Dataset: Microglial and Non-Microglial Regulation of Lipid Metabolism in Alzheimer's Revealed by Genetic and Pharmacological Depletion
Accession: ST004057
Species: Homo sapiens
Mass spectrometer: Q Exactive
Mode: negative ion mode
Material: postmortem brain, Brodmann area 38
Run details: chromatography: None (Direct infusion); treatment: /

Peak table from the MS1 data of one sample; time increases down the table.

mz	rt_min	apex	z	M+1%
766.389	2.99	4.4e4	-	-
724.940	2.99	4.2e4	-	-
919.830	2.99	3.9e4	-	-
721.495	2.99	3.9e4	-	-
741.935	3.01	4.6e4	-	-
560.301	3.01	4.6e4	-	-
820.540	3.01	4.5e4	-	-
808.659	3.01	4.0e4	-	-
831.530	3.01	3.9e4	-	-
823.575	3.01	3.8e4	-	-
702.509	3.01	3.5e4	-	-
981.564	3.01	3.3e4	-	-
727.369	3.01	3.3e4	-	-
640.942	3.01	2.7e4	-	-
603.317	3.02	5.0e4	-	-
975.526	3.02	4.3e4	-	-
752.507	3.02	4.1e4	-	-
817.495	3.02	4.0e4	-	-
940.821	3.02	4.0e4	-	-
616.358	3.02	3.6e4	-	-
723.257	3.02	3.3e4	-	-
586.859	3.02	3.3e4	-	-
810.555	3.03	4.6e4	-	-
771.387	3.03	4.3e4	-	-
581.509	3.03	3.0e4	-	-
877.618	3.03	2.9e4	-	-
592.305	3.04	4.5e4	-	-
760.435	3.04	4.4e4	-	-
750.930	3.04	3.7e4	-	-
892.479	3.04	3.5e4	-	-
791.932	3.04	3.4e4	-	-
872.529	3.04	3.2e4	-	-
869.546	3.04	3.3e4	-	-
880.506	3.04	3.3e4	-	-
604.358	3.05	3.9e4	-	-
752.548	3.08	4.5e4	-	-
822.556	3.08	4.1e4	-	-
620.860	3.08	3.6e4	-	-
598.355	3.08	3.3e4	-	-
589.278	3.10	4.9e4	-	-
646.608	3.10	4.9e4	-	-
794.943	3.10	4.8e4	-	-
714.307	3.10	4.7e4	-	-
976.415	3.10	4.7e4	-	-
805.600	3.10	4.7e4	-	-
771.528	3.10	4.7e4	-	-
766.563	3.10	4.6e4	-	-
879.599	3.10	4.6e4	-	-
596.351	3.10	4.5e4	-	-
732.475	3.10	4.4e4	-	-
846.542	3.10	3.9e4	-	-
859.926	3.10	3.8e4	-	-
702.510	3.10	3.8e4	-	-
991.911	3.10	3.7e4	-	-
587.366	3.10	3.7e4	-	-
692.443	3.10	3.3e4	-	-
643.549	3.11	4.5e4	-	-
759.288	3.11	4.2e4	-	-
756.376	3.11	4.1e4	-	-
917.847	3.11	3.9e4	-	-
667.938	3.11	3.9e4	-	-
910.930	3.11	3.8e4	-	-
788.575	3.11	3.3e4	-	-
802.951	3.11	3.2e4	-	-
929.540	3.12	4.1e4	-	-
607.381	3.12	4.0e4	-	-
736.387	3.12	3.4e4	-	-
876.423	3.13	4.9e4	-	-
909.922	3.13	3.3e4	-	-
568.262	3.13	2.6e4	-	-
793.431	3.14	4.2e4	-	-
581.428	3.14	3.9e4	-	-
661.541	3.14	3.8e4	-	-
891.919	3.14	3.8e4	-	-
782.528	3.14	3.5e4	-	-
841.926	3.14	3.5e4	-	-
824.570	3.15	4.1e4	-	-
718.460	3.15	3.7e4	-	-
990.916	3.15	3.6e4	-	-
892.480	3.15	3.6e4	-	-
556.299	3.15	3.3e4	-	-
576.282	3.16	4.8e4	-	-
664.342	3.16	4.0e4	-	-
863.613	3.16	3.9e4	-	-
905.510	3.16	3.7e4	-	-
847.637	3.16	3.5e4	-	-
714.465	3.17	3.5e4	-	-
598.355	3.18	3.4e4	-	-
670.953	3.18	3.4e4	-	-
740.508	3.19	3.4e4	-	-
802.509	3.20	4.0e4	-	-
835.567	3.20	3.2e4	-	-
846.542	3.21	4.6e4	-	-
553.087	3.21	4.6e4	-	-
734.466	3.21	3.9e4	-	-
847.525	3.21	3.5e4	-	-
954.834	3.21	3.3e4	-	-
717.935	3.21	3.3e4	-	-
759.288	3.22	4.5e4	-	-
643.549	3.22	3.6e4	-	-
658.944	3.24	4.9e4	-	-
926.418	3.24	4.2e4	-	-
824.655	3.24	4.2e4	-	-
660.547	3.24	4.0e4	-	-
563.518	3.24	4.0e4	-	-
629.541	3.24	3.9e4	-	-
943.795	3.24	3.6e4	-	-
744.429	3.24	3.3e4	-	-
854.491	3.24	3.1e4	-	-
572.426	3.24	4.8e4	-	-
884.594	3.24	4.6e4	-	-
559.468	3.24	4.6e4	-	-
607.380	3.24	4.5e4	-	-
596.466	3.24	4.5e4	-	-
552.268	3.24	4.4e4	-	-
841.494	3.24	4.4e4	-	-
592.305	3.24	4.4e4	-	-
803.338	3.24	4.4e4	-	-
581.428	3.24	4.2e4	-	-
699.490	3.24	4.2e4	-	-
827.450	3.24	4.1e4	-	-
699.309	3.24	4.1e4	-	-
845.558	3.24	3.8e4	-	-
736.388	3.24	3.6e4	-	-
915.634	3.24	3.6e4	-	-
975.526	3.24	3.6e4	-	-
910.931	3.24	3.5e4	-	-
672.875	3.24	3.5e4	-	-
590.183	3.24	3.4e4	-	-
823.575	3.24	3.3e4	-	-
679.354	3.24	3.3e4	-	-
771.387	3.24	3.0e4	-	-
579.273	3.25	5.1e4	-	-
812.574	3.25	4.9e4	-	-
809.566	3.25	4.2e4	-	-
678.458	3.25	4.1e4	-	-
929.541	3.25	4.0e4	-	-
577.436	3.25	3.8e4	-	-
820.541	3.25	3.2e4	-	-
644.834	3.26	4.1e4	-	-
702.509	3.26	3.8e4	-	-
826.548	3.29	4.4e4	-	-
620.860	3.29	3.5e4	-	-
583.452	3.29	3.3e4	-	-
893.423	3.29	3.3e4	-	-
882.842	3.30	4.1e4	-	-
724.941	3.31	4.4e4	-	-
617.365	3.31	3.8e4	-	-
874.600	3.31	3.8e4	-	-
841.926	3.31	3.5e4	-	-
723.257	3.31	3.4e4	-	-
846.542	3.31	4.9e4	-	-
710.966	3.31	3.9e4	-	-
756.930	3.31	3.1e4	-	-
976.415	3.31	3.1e4	-	-
752.507	3.31	3.0e4	-	-
717.934	3.32	5.1e4	-	-
793.495	3.32	4.1e4	-	-
827.512	3.32	3.5e4	-	-
586.226	3.32	3.5e4	-	-
581.509	3.32	3.2e4	-	-
788.575	3.32	3.1e4	-	-
824.569	3.33	4.2e4	-	-
643.378	3.33	4.0e4	-	-
905.510	3.33	3.1e4	-	-
805.600	3.33	2.8e4	-	-
668.957	3.33	2.8e4	-	-
595.883	3.33	2.7e4	-	-
891.922	3.34	5.1e4	-	-
766.564	3.34	4.7e4	-	-
678.398	3.34	4.7e4	-	-
788.968	3.34	4.3e4	-	-
664.342	3.34	3.9e4	-	-
796.510	3.34	2.6e4	-	-
802.951	3.35	3.5e4	-	-
826.427	3.38	4.4e4	-	-
586.859	3.38	3.9e4	-	-
670.953	3.39	4.5e4	-	-
780.944	3.39	4.0e4	-	-
692.461	3.39	3.6e4	-	-
869.546	3.39	3.4e4	-	-
919.830	3.39	3.4e4	-	-
568.434	3.39	3.0e4	-	-
990.916	3.40	3.3e4	-	-
627.446	3.40	3.1e4	-	-
744.511	3.40	3.1e4	-	-
744.429	3.41	3.5e4	-	-
575.952	3.42	5.2e4	-	-
728.554	3.42	4.7e4	-	-
660.547	3.42	4.4e4	-	-
943.795	3.42	4.4e4	-	-
843.427	3.42	3.7e4	-	-
880.506	3.42	3.6e4	-	-
599.523	3.42	3.5e4	-	-
566.948	3.42	3.5e4	-	-
756.376	3.42	3.3e4	-	-
824.930	3.42	3.1e4	-	-
788.574	3.42	3.0e4	-	-
634.942	3.43	4.5e4	-	-
572.476	3.43	4.5e4	-	-
553.087	3.43	3.8e4	-	-
859.422	3.43	3.6e4	-	-
722.464	3.43	3.4e4	-	-
724.939	3.44	3.8e4	-	-
683.588	3.45	5.2e4	-	-
596.466	3.45	4.8e4	-	-
915.634	3.45	4.5e4	-	-
587.366	3.45	3.8e4	-	-
863.614	3.45	3.7e4	-	-
812.573	3.45	3.2e4	-	-
678.902	3.45	4.4e4	-	-
617.365	3.45	4.3e4	-	-
643.378	3.45	4.2e4	-	-
802.509	3.45	4.1e4	-	-
874.600	3.45	3.5e4	-	-
618.373	3.46	5.2e4	-	-
760.435	3.46	5.1e4	-	-
740.508	3.46	4.3e4	-	-
560.301	3.46	4.0e4	-	-
701.525	3.47	4.7e4	-	-
699.309	3.47	4.7e4	-	-
710.463	3.47	4.6e4	-	-
918.655	3.47	4.4e4	-	-
714.308	3.47	4.4e4	-	-
817.495	3.47	4.1e4	-	-
872.530	3.47	4.1e4	-	-
926.419	3.47	4.1e4	-	-
606.875	3.47	4.0e4	-	-
664.342	3.47	3.5e4	-	-
759.288	3.47	3.4e4	-	-
704.955	3.47	3.3e4	-	-
885.588	3.47	2.8e4	-	-
890.924	3.48	4.5e4	-	-
917.847	3.48	4.2e4	-	-
929.540	3.50	3.5e4	-	-
841.494	3.50	3.3e4	-	-
674.478	3.50	3.2e4	-	-
714.494	3.51	4.9e4	-	-
768.540	3.51	4.4e4	-	-
905.649	3.51	3.8e4	-	-
847.637	3.51	3.1e4	-	-
583.452	3.51	3.0e4	-	-
822.555	3.52	4.8e4	-	-
846.542	3.52	4.6e4	-	-
856.923	3.52	4.3e4	-	-
643.549	3.52	3.4e4	-	-
902.595	3.52	3.3e4	-	-
841.925	3.53	4.7e4	-	-
766.389	3.53	4.5e4	-	-
802.952	3.53	3.8e4	-	-
692.461	3.53	2.9e4	-	-
943.796	3.55	4.6e4	-	-
940.822	3.55	3.5e4	-	-
915.579	3.55	3.3e4	-	-
575.952	3.57	4.3e4	-	-
556.299	3.57	4.1e4	-	-
892.479	3.57	3.7e4	-	-
652.058	3.57	3.6e4	-	-
788.575	3.57	3.3e4	-	-
740.506	3.58	4.9e4	-	-
620.915	3.58	4.9e4	-	-
722.464	3.58	4.7e4	-	-
809.566	3.58	4.2e4	-	-
752.554	3.58	4.1e4	-	-
678.902	3.58	3.9e4	-	-
771.528	3.58	3.8e4	-	-
777.505	3.58	3.6e4	-	-
818.481	3.58	3.4e4	-	-
756.376	3.58	3.3e4	-	-
678.459	3.58	5.1e4	-	-
959.416	3.58	4.5e4	-	-
905.510	3.58	3.6e4	-	-
780.525	3.58	3.5e4	-	-
824.569	3.58	3.1e4	-	-
943.419	3.58	3.1e4	-	-
717.934	3.58	2.7e4	-	-
683.588	3.59	5.2e4	-	-
880.507	3.59	4.4e4	-	-
627.554	3.59	4.0e4	-	-
863.613	3.59	3.6e4	-	-
699.490	3.59	3.2e4	-	-
574.310	3.59	3.2e4	-	-
826.670	3.59	3.1e4	-	-
859.423	3.60	4.5e4	-	-
581.509	3.60	3.4e4	-	-
874.600	3.60	3.2e4	-	-
622.952	3.61	3.3e4	-	-
776.430	3.62	5.2e4	-	-
593.231	3.62	4.6e4	-	-
983.838	3.62	4.6e4	-	-
591.945	3.62	4.3e4	-	-
775.525	3.62	4.2e4	-	-
696.473	3.62	3.5e4	-	-
879.598	3.63	3.5e4	-	-
692.461	3.63	2.9e4	-	-
893.529	3.64	3.9e4	-	-
823.526	3.64	2.9e4	-	-
658.439	3.65	3.4e4	-	-
820.541	3.65	3.1e4	-	-
586.226	3.65	3.0e4	-	-
577.258	3.65	2.9e4	-	-
959.918	3.66	4.7e4	-	-
678.398	3.66	4.3e4	-	-
991.519	3.66	4.3e4	-	-
661.540	3.66	4.0e4	-	-
854.491	3.66	3.9e4	-	-
805.600	3.66	3.7e4	-	-
726.434	3.66	3.7e4	-	-
720.949	3.66	3.1e4	-	-
618.373	3.67	4.7e4	-	-
841.494	3.67	3.1e4	-	-
592.358	3.68	5.2e4	-	-
889.570	3.68	4.5e4	-	-
918.655	3.68	4.0e4	-	-
796.508	3.68	3.1e4	-	-
915.580	3.68	2.9e4	-	-
978.544	3.68	2.7e4	-	-
634.943	3.70	5.0e4	-	-
845.558	3.70	3.8e4	-	-
915.635	3.70	3.4e4	-	-
820.557	3.70	3.1e4	-	-
909.419	3.71	3.7e4	-	-
704.954	3.71	3.3e4	-	-
823.575	3.71	3.1e4	-	-
862.646	3.71	3.0e4	-	-
593.403	3.72	2.9e4	-	-
643.378	3.72	5.0e4	-	-
892.479	3.72	4.1e4	-	-
905.650	3.72	4.1e4	-	-
930.626	3.72	4.0e4	-	-
802.509	3.72	3.0e4	-	-
768.540	3.72	2.8e4	-	-
926.419	3.74	4.8e4	-	-
822.556	3.74	4.1e4	-	-
959.416	3.75	4.5e4	-	-
940.821	3.76	4.5e4	-	-
722.966	3.76	3.8e4	-	-
566.290	3.76	3.7e4	-	-
587.315	3.76	3.4e4	-	-
788.968	3.76	3.1e4	-	-
667.938	3.77	3.7e4	-	-
584.351	3.77	3.5e4	-	-
734.966	3.78	4.4e4	-	-
670.953	3.78	4.1e4	-	-
691.522	3.78	3.9e4	-	-
724.940	3.78	3.7e4	-	-
904.940	3.78	3.6e4	-	-
803.338	3.79	4.6e4	-	-
929.541	3.79	3.5e4	-	-
678.902	3.79	3.4e4	-	-
976.415	3.80	4.3e4	-	-
594.957	3.80	3.3e4	-	-
766.564	3.81	4.9e4	-	-
593.868	3.81	4.2e4	-	-
762.996	3.81	4.1e4	-	-
699.491	3.81	4.0e4	-	-
727.341	3.81	3.7e4	-	-
874.600	3.82	4.5e4	-	-
847.525	3.82	4.1e4	-	-
617.365	3.82	3.8e4	-	-
824.655	3.82	3.6e4	-	-
717.935	3.82	3.6e4	-	-
710.368	3.82	3.2e4	-	-
915.580	3.82	3.0e4	-	-
909.419	3.83	3.5e4	-	-
646.608	3.84	5.0e4	-	-
590.183	3.84	4.9e4	-	-
802.951	3.84	4.9e4	-	-
577.258	3.84	4.7e4	-	-
817.496	3.84	4.4e4	-	-
919.830	3.84	4.3e4	-	-
657.528	3.84	4.3e4	-	-
771.529	3.84	4.2e4	-	-
820.557	3.84	4.2e4	-	-
581.273	3.84	4.1e4	-	-
674.478	3.84	4.0e4	-	-
598.355	3.84	3.9e4	-	-
714.996	3.84	3.7e4	-	-
851.519	3.84	3.6e4	-	-
566.290	3.84	3.5e4	-	-
780.944	3.84	3.3e4	-	-
736.387	3.85	4.4e4	-	-
766.390	3.85	3.6e4	-	-
664.342	3.85	3.6e4	-	-
581.366	3.85	3.4e4	-	-
759.288	3.87	5.2e4	-	-
910.931	3.87	4.1e4	-	-
740.508	3.87	4.0e4	-	-
809.567	3.88	5.1e4	-	-
704.954	3.88	4.0e4	-	-
975.826	3.89	3.6e4	-	-
551.185	3.91	5.1e4	-	-
775.525	3.91	4.4e4	-	-
976.416	3.91	4.3e4	-	-
778.895	3.91	3.9e4	-	-
866.496	3.92	4.9e4	-	-
724.940	3.92	4.8e4	-	-
876.423	3.92	4.5e4	-	-
812.574	3.92	3.7e4	-	-
752.543	3.92	3.7e4	-	-
581.509	3.92	3.3e4	-	-
847.524	3.92	3.2e4	-	-
780.944	3.92	3.0e4	-	-
808.659	3.93	4.4e4	-	-
710.463	3.93	4.1e4	-	-
702.510	3.94	3.3e4	-	-
665.434	3.95	5.1e4	-	-
777.505	3.95	4.8e4	-	-
991.520	3.95	3.9e4	-	-
918.655	3.95	3.1e4	-	-
890.924	3.96	3.8e4	-	-
563.518	3.96	3.4e4	-	-
